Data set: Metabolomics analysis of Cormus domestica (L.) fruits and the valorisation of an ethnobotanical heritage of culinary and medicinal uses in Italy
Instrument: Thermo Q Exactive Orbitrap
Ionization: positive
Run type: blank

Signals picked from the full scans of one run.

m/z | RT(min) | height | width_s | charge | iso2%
281.2666 | 9.42 | 3.0e5 | 6 | - | -
155.1539 | 9.42 | 2.8e5 | 16 | - | -
130.9648 | 9.43 | 3.8e5 | 2 | - | -
93.0545 | 9.43 | 1.4e6 | 312 | - | -
352.2476 | 9.43 | 4.6e5 | 2 | - | -
407.2035 | 9.43 | 3.4e5 | 2 | - | -
387.0774 | 9.43 | 3.2e5 | 1 | - | -
159.0155 | 9.43 | 3.1e5 | 6 | - | -
338.2321 | 9.44 | 1.6e6 | 3 | 1 | -
135.0802 | 9.44 | 9.6e5 | 3 | - | -
369.1280 | 9.44 | 7.6e5 | 2 | - | -
310.2005 | 9.44 | 6.2e5 | 2 | - | -
160.1244 | 9.44 | 4.0e5 | 2 | - | -
121.0282 | 9.44 | 3.4e5 | 3 | - | -
141.0022 | 9.44 | 2.7e5 | 14 | - | -
291.2292 | 9.45 | 2.3e6 | 3 | 1 | -
177.9805 | 9.45 | 2.1e6 | 26 | - | -
191.1427 | 9.45 | 8.1e5 | 3 | - | -
363.1110 | 9.45 | 7.5e5 | 3 | - | -
207.1380 | 9.45 | 4.2e5 | 2 | - | -
195.1741 | 9.45 | 3.0e5 | 17 | - | -
269.2472 | 9.45 | 1.4e6 | 3 | 1 | -
283.1877 | 9.45 | 4.2e5 | 3 | - | -
365.2294 | 9.46 | 4.6e5 | 13 | - | -
130.9649 | 9.46 | 3.3e5 | 2 | - | -
281.2087 | 9.47 | 3.3e5 | 45 | - | -
211.1089 | 9.47 | 5.9e5 | 3 | - | -
91.0540 | 9.47 | 3.0e5 | 2 | - | -
98.9840 | 9.48 | 1.1e6 | 4 | - | -
351.0990 | 9.48 | 1.0e6 | 3 | - | -
312.2296 | 9.48 | 5.7e5 | 3 | - | -
358.2007 | 9.48 | 3.7e5 | 2 | - | -
131.0102 | 9.48 | 2.8e5 | 2 | - | -
341.2661 | 9.48 | 3.2e5 | 9 | - | -
326.2452 | 9.49 | 1.4e6 | 3 | - | -
149.0177 | 9.49 | 4.8e5 | 7 | - | -
340.2608 | 9.49 | 4.7e5 | 3 | - | -
168.9956 | 9.49 | 2.8e5 | 4 | - | -
271.2199 | 9.49 | 1.4e6 | 3 | 1 | -
295.1666 | 9.49 | 1.3e6 | 2 | - | -
149.0070 | 9.49 | 5.8e5 | 24 | - | -
315.1562 | 9.50 | 8.7e5 | 2 | - | -
255.1928 | 9.50 | 7.0e5 | 4 | - | -
204.1415 | 9.50 | 5.5e5 | 23 | - | -
314.8850 | 9.50 | 3.1e5 | 36 | - | -
683.3186 | 9.50 | 2.9e5 | 2 | - | -
209.0003 | 9.50 | 2.9e5 | 4 | - | -
307.1881 | 9.50 | 2.8e5 | 3 | - | -
337.2348 | 9.50 | 5.8e5 | 3 | - | -
413.2867 | 9.50 | 4.1e5 | 3 | - | -
613.2764 | 9.50 | 3.1e5 | 2 | - | -
193.0833 | 9.50 | 3.1e5 | 7 | - | -
243.1354 | 9.51 | 4.1e5 | 3 | - | -
369.1281 | 9.51 | 1.9e6 | 3 | 1 | -
288.2532 | 9.51 | 1.8e6 | 3 | - | -
395.1377 | 9.51 | 1.0e6 | 2 | - | -
559.3237 | 9.51 | 8.2e5 | 2 | - | -
407.2036 | 9.51 | 7.4e5 | 3 | - | -
379.0831 | 9.51 | 5.0e5 | 2 | - | -
347.1334 | 9.51 | 4.4e5 | 2 | - | -
379.1597 | 9.51 | 3.8e5 | 2 | - | -
351.2499 | 9.51 | 2.8e5 | 4 | - | -
363.1110 | 9.52 | 2.2e6 | 3 | 1 | -
310.2007 | 9.52 | 1.5e6 | 2 | - | -
121.0282 | 9.52 | 1.3e6 | 3 | - | -
258.2789 | 9.52 | 1.0e6 | 3 | - | -
387.0775 | 9.52 | 1.0e6 | 3 | - | -
352.2477 | 9.52 | 7.8e5 | 3 | - | -
75.2841 | 9.52 | 5.9e5 | 3 | - | -
588.3865 | 9.52 | 5.8e5 | 2 | - | -
389.0745 | 9.52 | 5.6e5 | 2 | - | -
243.1951 | 9.52 | 3.9e5 | 3 | - | -
437.1150 | 9.52 | 3.4e5 | 1 | - | -
381.0841 | 9.52 | 3.3e5 | 1 | - | -
141.9584 | 9.52 | 1.2e6 | 4 | - | -
225.1848 | 9.52 | 4.4e5 | 4 | - | -
268.2268 | 9.53 | 1.1e6 | 3 | - | -
265.1771 | 9.53 | 8.0e5 | 3 | - | -
551.3337 | 9.53 | 4.9e5 | 2 | - | -
225.0907 | 9.53 | 4.2e5 | 3 | - | -
191.1791 | 9.54 | 1.3e6 | 3 | - | -
277.2135 | 9.54 | 9.3e5 | 5 | - | -
130.9648 | 9.54 | 4.6e5 | 4 | - | -
310.2735 | 9.54 | 4.4e5 | 2 | - | -
329.3158 | 9.54 | 8.9e5 | 3 | - | -
268.2632 | 9.54 | 7.9e5 | 4 | - | -
296.2584 | 9.54 | 7.1e5 | 3 | - | -
153.0700 | 9.54 | 4.6e5 | 182 | - | -
195.1741 | 9.54 | 4.3e5 | 5 | - | -
202.9702 | 9.54 | 4.2e5 | 166 | - | -
177.1635 | 9.54 | 4.0e5 | 2 | - | -
237.2210 | 9.54 | 3.9e5 | 42 | - | -
319.0784 | 9.54 | 3.7e5 | 12 | - | -
115.0388 | 9.54 | 3.4e5 | 7 | - | -
339.3448 | 9.54 | 3.2e5 | 11 | - | -
214.2526 | 9.54 | 3.2e5 | 2 | - | -
139.0369 | 9.54 | 3.0e5 | 6 | - | -
133.0646 | 9.54 | 2.8e5 | 4 | - | -
267.0326 | 9.54 | 2.8e5 | 2 | - | -
369.3513 | 9.54 | 2.8e5 | 2 | - | -
